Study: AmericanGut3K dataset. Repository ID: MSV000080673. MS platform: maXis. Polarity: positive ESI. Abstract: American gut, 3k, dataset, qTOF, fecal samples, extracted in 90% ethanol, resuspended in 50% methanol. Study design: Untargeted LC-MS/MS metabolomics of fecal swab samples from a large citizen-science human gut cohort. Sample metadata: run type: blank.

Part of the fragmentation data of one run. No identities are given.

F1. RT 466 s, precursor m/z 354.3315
strong (>30%): 331.3026
medium (5-30%): 77.0034 93.0383 111.0622 113.0839 117.0725 131.0864 147.0795 187.8809 213.0732 265.2146 295.2918 298.3351 310.3096 313.2837 314.2958 330.8830 332.2920 333.3121 336.3013

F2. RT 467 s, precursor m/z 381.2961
strong (>30%): 381.2979
medium (5-30%): 158.8613 177.1162 198.1845 229.1034 246.1597 338.3382 368.2733 379.2139
weak (<5%): 95.0873 129.0398 194.0770 262.9645 311.2722

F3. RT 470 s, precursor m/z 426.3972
strong (>30%): 273.9078 283.2791 386.7390 408.3831 424.4935 426.3950
medium (5-30%): 242.2798 324.3271 380.4075 390.3457 403.7617 409.3930 424.4537

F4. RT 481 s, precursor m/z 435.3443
strong (>30%): 98.9841
medium (5-30%): 116.9955 179.0003 267.1693
weak (<5%): 99.0770 99.1278 213.0026 231.1221 330.8396 416.3158 433.3065 435.3470

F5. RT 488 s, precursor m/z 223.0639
strong (>30%): 155.9737 191.0003 207.0316 208.0347 223.0600
medium (5-30%): 109.0984 109.9724 114.9508 121.0653 135.1174 149.0405 153.9622 159.9457 162.9663 179.0023 179.9773 182.9450 200.9718 203.1387 205.1971 214.9955

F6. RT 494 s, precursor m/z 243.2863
strong (>30%): 243.2878
medium (5-30%): 85.1017 99.1161
weak (<5%): 227.1303

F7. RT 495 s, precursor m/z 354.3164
strong (>30%): 331.3036
medium (5-30%): 75.0274 89.0723 97.0957 111.0569 141.1615 147.0862 149.0990 197.0919 269.1939 285.2982 305.3456 311.2694 313.2966 332.3017 354.3164
weak (<5%): 79.0010 79.0193 99.0616 183.1795 331.2565 331.9145

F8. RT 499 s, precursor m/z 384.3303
strong (>30%): 338.3426 384.3278
medium (5-30%): 83.0825 223.2222 228.2201 235.0771 324.3260 336.0164 336.0855 339.3486 347.1925 382.3061
weak (<5%): 97.1014

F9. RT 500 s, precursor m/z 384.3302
strong (>30%): 384.3285
medium (5-30%): 111.0808 132.0462 338.3526 339.3183 339.3494 382.3353
weak (<5%): 111.1173 114.0922 126.0546 341.1900

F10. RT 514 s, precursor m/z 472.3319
strong (>30%): 135.0467 252.0420 469.3012 472.3255
medium (5-30%): 98.9857 171.0386 175.1494 197.0123 226.0356 307.0657 331.1858 469.1216 470.2769

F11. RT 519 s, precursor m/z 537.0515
strong (>30%): 117.0924 215.1468 281.2927 282.2764 299.3115
medium (5-30%): 81.0310 87.0463 157.0948 175.1354 186.1250 203.1310 212.2384 214.1350 235.1511 244.1689 249.1400 267.2144 283.2772 291.2173 300.3074 310.3100 327.2062 331.2109 355.0608 371.0993 373.1071 397.2690 407.2920

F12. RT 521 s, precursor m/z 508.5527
strong (>30%): 111.1149 133.0916 137.0012 142.9359 181.9503 233.8904 256.2686 257.2379 283.1897 284.2954 319.3260 335.2508 339.7260 343.0201 357.2631 413.1495 446.3994 450.3193 462.9136 469.0104 481.8228 482.8075 489.4729 493.4567 505.3358 506.5207
